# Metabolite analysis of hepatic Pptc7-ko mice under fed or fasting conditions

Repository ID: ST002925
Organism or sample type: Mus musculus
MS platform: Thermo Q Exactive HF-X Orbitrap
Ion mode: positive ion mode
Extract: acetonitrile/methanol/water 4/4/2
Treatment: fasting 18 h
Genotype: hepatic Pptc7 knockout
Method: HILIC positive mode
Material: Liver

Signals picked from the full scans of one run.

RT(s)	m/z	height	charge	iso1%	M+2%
454	100.0874	4.6e5	-	-	-
454	263.0315	3.4e5	-	-	-
454	113.1077	2.7e5	-	-	-
454	105.0427	2.1e6	1	5	-
454	289.2121	3.6e5	-	-	-
454	265.1580	3.3e5	-	-	-
455	115.1233	3.4e5	-	-	-
456	152.0567	2.7e5	-	-	-
457	703.5749	2.3e6	1	41	-
457	389.0105	5.1e5	-	-	-
457	227.0769	3.3e5	-	-	-
457	366.2624	2.9e5	-	-	-
457	788.5449	2.3e5	1	52	-
457	325.9782	3.6e5	-	-	-
457	174.0387	2.4e5	-	-	-
459	285.0016	5.9e5	-	-	-
459	155.1179	5.2e5	-	-	-
459	344.2795	2.3e6	1	22	-
459	437.1933	4.6e5	-	-	-
459	650.4385	2.7e5	-	-	-
459	167.1180	2.5e5	-	-	-
460	473.2647	2.4e6	1	29	-
460	266.0311	2.4e6	1	9	-
460	275.0477	2.4e6	1	10	-
460	685.4358	1.6e6	1	49	12
460	307.0076	1.2e6	-	-	-
460	351.0338	1.2e6	1	12	-
460	310.0571	7.6e5	1	15	-
460	247.1665	7.5e5	-	-	-
460	433.0370	6.1e5	-	-	-
460	233.9961	5.5e5	-	-	-
460	225.0047	5.4e5	-	-	-
460	725.5571	5.0e5	-	-	-
460	246.9956	4.6e5	-	-	-
460	477.0630	4.3e5	-	-	-
460	398.2416	4.2e5	-	-	-
460	395.0600	4.0e5	-	-	-
460	284.0038	3.2e5	-	-	-
460	294.0798	2.9e5	-	-	-
460	379.0827	2.4e5	-	-	-
461	231.0216	3.1e6	1	8	-
461	164.9925	2.3e6	1	4	8
461	190.0451	2.3e6	1	7	-
461	586.4426	1.7e6	2	78	-
461	250.0536	1.2e6	1	14	14
461	313.0245	1.1e6	1	10	-
461	526.2932	9.4e5	1	29	-
461	357.0507	7.8e5	-	-	-
461	502.2935	7.6e5	-	-	-
461	143.1180	6.2e5	-	-	-
461	335.0562	5.9e5	1	23	-
461	196.1445	5.6e5	-	-	-
461	291.0301	4.7e5	-	-	-
461	236.1758	4.6e5	-	-	-
461	335.2691	4.4e5	-	-	-
461	249.1809	3.9e5	-	-	-
461	370.0043	3.8e5	-	-	-
461	291.0216	3.1e5	-	-	-
461	209.0270	3.1e5	-	-	-
461	123.9409	3.1e5	-	-	-
461	192.9445	2.7e5	-	-	-
461	249.0945	2.6e5	-	-	-
461	708.5118	2.5e5	1	57	-
461	461.0857	2.4e5	-	-	-
461	471.0463	2.3e5	-	-	-
462	572.4271	2.2e6	1	38	8
462	100.0874	3.2e5	-	-	-
462	472.3419	2.9e5	-	-	-
462	395.0277	2.4e5	-	-	-
462	531.4137	2.3e5	-	-	-
463	454.3891	1.5e6	1	24	-
463	179.0352	8.6e5	-	-	-
463	820.6002	5.4e5	1	56	-
463	470.3245	4.3e5	-	-	-
463	111.0920	1.3e6	-	-	-
464	452.3735	1.2e6	1	29	-
464	189.9699	3.6e5	-	-	-
464	162.0087	3.5e5	-	-	-
464	145.0972	2.9e5	-	-	-
464	228.0218	2.2e5	-	-	-
465	344.9844	9.6e5	-	-	-
465	450.3580	9.4e5	1	30	-
465	541.3483	9.1e5	1	23	-
465	202.9692	9.0e5	-	-	-
465	351.0013	8.2e5	-	-	-
465	120.9665	6.4e5	-	-	-
465	478.2931	5.8e5	-	-	-
465	271.9728	3.6e5	-	-	-
465	426.9876	2.7e5	-	-	-
465	270.0017	2.7e5	-	-	-
465	187.9988	2.6e5	-	-	-
465	87.0923	2.3e5	-	-	-
465	530.3433	5.9e5	-	-	-
465	389.2659	4.8e5	-	-	-
465	464.3138	4.0e5	-	-	-
465	147.0222	2.4e5	-	-	-
466	134.1177	2.6e6	-	-	-
466	104.1074	2.4e6	-	-	-
466	112.0509	1.4e6	-	-	-
466	231.1704	2.9e5	-	-	-
466	414.3579	2.5e6	1	30	-
466	188.0542	2.2e6	1	6	-
466	166.0723	2.2e6	1	8	-
466	412.3421	1.8e6	1	25	-
466	107.9672	1.3e6	-	-	-
466	244.0928	1.2e6	1	10	-
466	266.0747	1.1e6	-	-	-
466	302.1458	6.1e5	-	-	-
466	387.2507	5.7e5	1	23	-
466	374.9950	5.3e5	-	-	-
466	528.3277	4.6e5	-	-	-
466	434.3123	4.5e5	1	29	-
466	206.1750	4.3e5	-	-	-
466	462.2978	3.2e5	-	-	-
466	599.5485	2.6e5	-	-	-
466	117.0549	2.4e5	-	-	-
467	292.9919	6.1e5	-	-	-
467	224.1254	4.6e5	-	-	-
467	400.8613	4.2e5	-	-	-
467	444.3087	3.6e5	-	-	-
467	195.0115	2.3e5	-	-	-
467	436.3395	2.3e5	-	-	-
468	236.0379	5.9e5	-	-	-
468	438.2982	5.3e5	-	-	-
468	504.3270	5.2e5	-	-	-
468	363.2504	2.8e5	-	-	-
468	200.0229	2.6e5	-	-	-
468	219.9805	2.3e5	-	-	-
468	811.6685	1.3e6	1	47	-
468	835.6661	1.0e6	1	49	17
468	316.2482	9.4e5	1	18	-
468	384.3107	6.0e5	1	26	-
468	799.6693	6.0e5	1	42	-
468	548.2749	5.5e5	1	35	-
468	323.0024	5.2e5	-	-	-
468	340.7460	3.7e5	-	-	-
468	801.6826	2.5e5	1	78	-
468	307.0251	2.5e5	-	-	-
468	436.2821	2.4e5	-	-	-
469	502.2927	2.3e6	1	27	-
469	382.2949	1.1e6	1	24	-
469	252.0155	1.0e6	-	-	-
469	785.6530	8.8e5	1	41	-
469	217.0060	8.6e5	-	-	-
469	787.6682	7.8e5	1	56	17
469	680.4802	7.7e5	-	-	-
469	247.0164	7.2e5	-	-	-
469	418.2923	5.4e5	-	-	-
469	524.2750	4.8e5	1	28	-
469	329.0193	4.7e5	-	-	-
469	168.1495	4.3e5	-	-	-
469	809.6513	2.8e5	-	-	-
469	314.2325	2.3e5	-	-	-
469	150.9768	1.4e6	-	-	-
469	590.3216	6.3e5	1	37	-
470	568.3399	2.4e6	1	33	7
470	176.0294	2.0e6	1	5	-
470	392.2778	1.8e6	-	-	-
470	165.0555	1.5e6	-	-	-
470	299.0090	8.2e5	-	-	-
470	225.2073	4.7e5	-	-	-
470	356.2793	4.1e5	-	-	-
470	820.5250	3.7e5	-	-	-
470	211.0124	3.7e5	-	-	-
470	797.5283	3.3e5	-	-	-
470	277.0146	2.2e5	-	-	-
470	504.3064	6.0e5	-	-	-
470	168.0478	2.6e5	-	-	-
471	480.3086	2.2e6	1	26	-
471	442.3525	9.9e5	1	29	-
471	390.2610	4.5e5	-	-	-
471	199.1804	2.9e5	-	-	-
472	566.3218	1.1e6	1	33	-
472	236.0562	7.0e5	-	-	-
472	731.6059	6.7e5	1	48	-
472	500.2753	4.1e5	-	-	-
472	194.1652	2.8e5	-	-	-
472	538.3865	2.8e5	-	-	-
472	214.0743	1.8e6	1	6	-
472	478.2928	1.8e6	1	24	-
472	725.5568	1.6e6	1	49	11
472	358.2950	8.3e5	1	21	-
472	440.3371	5.4e5	1	24	-
472	562.3271	2.6e5	-	-	-
473	701.5589	5.5e5	1	49	-
473	498.2569	2.6e5	-	-	-
474	476.2749	1.2e6	1	22	-
474	146.1175	6.5e5	-	-	-
474	689.5589	5.2e5	1	51	-
474	438.3210	2.7e5	-	-	-
474	285.0181	2.4e5	-	-	-
474	203.0151	1.3e6	-	-	-
474	366.2621	1.3e6	1	19	-
474	510.3556	8.3e5	1	31	-
474	416.3369	7.5e5	-	-	-
474	414.3214	7.0e5	-	-	-
474	452.2769	4.2e5	-	-	-
474	558.2957	3.2e5	-	-	-
474	532.3376	2.4e5	-	-	-
474	218.9890	2.4e5	-	-	-
475	234.1522	2.4e6	1	10	4
475	185.1648	2.1e6	1	11	-
475	361.2734	1.5e6	1	25	-
475	621.3036	6.1e5	-	-	-
475	364.2456	4.2e5	-	-	-
475	194.1209	3.8e5	-	-	-
475	206.1520	3.7e5	-	-	-
475	188.1757	3.6e5	-	-	-
475	643.2852	3.2e5	-	-	-
475	624.3238	2.7e5	-	-	-
475	241.2035	2.9e6	2	32	-
475	481.4001	2.2e6	1	33	6
475	534.2955	1.4e6	1	30	7
475	600.3262	1.1e6	1	33	12
475	226.0929	1.0e6	-	-	-
475	594.3078	7.8e5	1	24	-
475	603.2962	6.5e5	-	-	-
475	578.3300	4.5e5	1	38	-
475	616.2898	4.1e5	1	28	-
475	412.3053	3.7e5	-	-	-
475	288.1600	2.6e5	-	-	-
476	494.3242	1.7e6	1	25	-
476	516.3062	4.5e5	1	33	-
477	281.9520	4.2e5	-	-	-
477	249.1808	3.2e5	-	-	-
477	568.3400	3.0e6	1	32	-
477	262.9815	2.2e6	1	7	-
477	566.3219	1.3e6	1	34	-
477	344.9844	1.1e6	1	8	-
477	247.0039	9.4e5	-	-	-
477	590.3217	8.4e5	1	32	-
477	284.9722	7.3e5	-	-	-
477	351.0013	6.5e5	-	-	-
477	151.0943	5.4e5	1	20	42
477	304.0078	4.6e5	-	-	-
477	329.0068	4.5e5	-	-	-
477	426.9875	3.6e5	-	-	-
477	206.0274	3.5e5	-	-	-
477	433.0045	3.1e5	-	-	-
477	293.1065	2.8e5	-	-	-
477	297.9910	2.5e5	-	-	-
477	366.9754	2.4e5	-	-	-
478	165.1056	1.4e6	-	-	-
478	72.0815	6.2e5	-	-	-
478	103.1234	2.9e5	-	-	-
478	468.3086	2.8e5	-	-	-
478	324.1110	2.3e5	-	-	-
479	420.9706	2.7e5	-	-	-
479	99.0922	9.2e5	-	-	-
479	482.3606	4.0e5	1	30	-
479	338.2305	3.2e5	-	-	-
479	244.9540	2.8e5	-	-	-
480	386.2900	1.6e6	1	26	-
480	388.3057	1.2e6	1	24	-
480	384.2744	1.1e6	1	28	-
480	124.0871	1.1e6	1	7	-
480	229.1911	7.7e5	-	-	-
480	708.5119	7.4e5	1	57	-
480	286.2012	3.8e5	-	-	-
480	88.0875	3.7e5	-	-	-
480	460.2691	3.4e5	-	-	-
480	302.1962	3.0e5	-	-	-
480	244.2635	2.9e5	-	-	-
480	424.3419	2.1e6	1	27	-
480	372.3108	1.9e6	1	24	-
480	398.3264	1.7e6	-	-	-
480	470.3843	1.7e6	1	28	-
480	464.3372	7.3e5	1	34	-
480	148.0791	6.6e5	-	-	-
480	368.2794	4.5e5	-	-	-
480	263.1754	4.0e5	-	-	-
480	197.9605	2.9e5	-	-	-
480	238.9870	2.6e5	-	-	-
480	73.0767	2.4e5	-	-	-
480	97.0765	2.3e5	-	-	-
481	83.0610	2.2e6	-	-	-
481	80.9485	2.0e6	-	-	-
481	174.1489	1.0e6	1	9	-
481	361.2737	8.7e5	1	26	-
481	82.9455	7.1e5	-	-	-
481	121.9746	6.6e5	-	-	-
481	144.1019	5.3e5	-	-	-
481	466.3529	5.2e5	1	25	-
481	96.9223	4.7e5	-	-	-
481	319.1363	4.7e5	-	-	-
481	139.1230	4.1e5	-	-	-
481	214.9426	3.6e5	-	-	-
481	198.8621	3.4e5	-	-	-
481	196.8651	3.4e5	-	-	-
481	462.3213	3.2e5	-	-	-
481	371.2986	2.7e5	-	-	-
481	123.9716	2.7e5	-	-	-
481	216.9811	2.2e5	-	-	-
482	468.3687	1.3e6	1	29	-
482	184.0732	4.0e5	-	-	-
482	216.9397	2.3e5	-	-	-
483	302.2324	5.8e5	-	-	-
483	167.1543	1.1e6	-	-	-
483	440.3731	4.8e5	-	-	-
483	149.1074	4.3e5	-	-	-
483	312.2168	4.2e5	-	-	-
483	300.2170	2.4e5	-	-	-
484	444.3693	2.5e6	1	30	-
484	220.1179	1.6e6	1	9	-
484	198.0105	1.1e6	1	10	31
484	156.9840	5.1e5	-	-	-
484	621.3037	5.1e5	-	-	-
484	713.0668	3.5e5	-	-	-
484	715.0639	3.4e5	-	-	-
484	711.0705	3.1e5	-	-	-
484	204.0872	3.0e5	-	-	-
484	550.3873	2.7e5	-	-	-
484	552.4027	2.6e5	-	-	-
485	566.3219	5.2e5	1	27	-
485	438.3579	2.6e5	-	-	-
485	436.3052	2.5e5	-	-	-
485	147.0764	2.4e5	-	-	-
485	428.3746	2.2e5	-	-	-
485	132.1020	1.2e6	-	-	-
485	415.2113	9.2e5	1	23	-
485	538.3870	8.2e5	1	27	-
485	583.3243	7.5e5	-	-	-
485	430.3527	4.3e5	-	-	-
485	137.0458	3.6e5	-	-	-
485	432.2380	3.0e5	-	-	-
486	129.1024	2.4e6	-	-	-
486	212.0951	1.1e6	-	-	-
486	152.0706	9.9e5	-	-	-
486	130.1592	4.4e5	-	-	-
486	224.1127	2.7e5	-	-	-
486	708.5114	1.5e6	1	59	-
486	358.2586	1.3e6	1	23	-
486	438.3212	1.3e6	1	31	-
486	574.3167	1.3e6	1	25	-
486	136.0618	1.1e6	-	-	-
486	274.2739	1.1e6	1	16	-
486	360.2743	1.0e6	-	-	-
486	598.3175	8.3e5	-	-	-
486	101.0714	7.8e5	-	-	-
486	230.2479	6.4e5	-	-	-
486	114.0665	5.8e5	-	-	-
486	118.0865	5.6e5	-	-	-
486	202.1438	5.0e5	-	-	-
486	305.1608	4.8e5	-	-	-
486	396.3108	3.8e5	-	-	-
486	229.1547	3.6e5	-	-	-
486	100.0874	3.3e5	-	-	-
486	458.3477	2.4e5	-	-	-
486	130.1088	2.3e5	-	-	-
486	106.0867	2.3e5	-	-	-
487	473.2646	1.7e6	1	33	7
487	427.3612	8.8e5	-	-	-
487	310.2001	5.0e5	-	-	-
487	600.2802	4.8e5	-	-	-
487	460.2693	4.6e5	-	-	-
487	399.3299	4.5e5	-	-	-
487	189.1233	3.9e5	-	-	-
487	681.4836	3.9e5	-	-	-
487	318.3002	3.6e5	-	-	-
487	400.3062	3.1e5	-	-	-
487	562.3276	3.0e5	-	-	-
487	560.3115	2.8e5	-	-	-
487	398.2899	2.6e5	-	-	-
488	558.2956	1.6e6	1	30	-
488	532.3372	8.6e5	1	47	-
488	211.0123	8.0e5	-	-	-
488	624.3246	5.1e5	-	-	-
488	275.1098	4.7e5	-	-	-
488	363.1625	4.5e5	-	-	-
488	527.3138	4.5e5	-	-	-
488	508.3416	4.4e5	1	43	-
488	618.3079	4.3e5	-	-	-
488	402.3211	3.8e5	-	-	-
488	279.6470	3.4e5	-	-	-
488	302.3053	3.3e5	-	-	-
488	570.2624	2.7e5	-	-	-
488	244.9541	2.6e5	-	-	-
488	578.3301	1.4e6	1	41	19
488	685.4354	1.3e6	-	-	-
488	576.2811	1.2e6	1	33	33
488	991.6720	1.1e6	1	50	-
488	515.3133	1.1e6	2	53	-
488	554.3925	9.0e5	1	26	-
488	507.3244	6.3e5	2	55	-
488	621.3041	6.1e5	1	46	-
488	540.3055	5.3e5	-	-	-
488	350.1862	5.0e5	-	-	-
488	701.4086	3.9e5	1	51	-
488	495.6165	3.1e5	-	-	-
488	261.1890	2.6e5	-	-	-
488	342.3365	2.5e5	-	-	-
488	766.9892	2.4e5	-	-	-
488	758.3117	2.2e5	-	-	-
488	135.0029	2.2e5	-	-	-
489	600.3265	2.6e6	1	34	20
489	594.3078	2.0e6	1	32	-
489	603.2964	1.9e6	1	33	11
489	107.9672	9.4e5	-	-	-
489	616.2902	7.7e5	1	24	-
489	284.9723	6.1e5	-	-	-
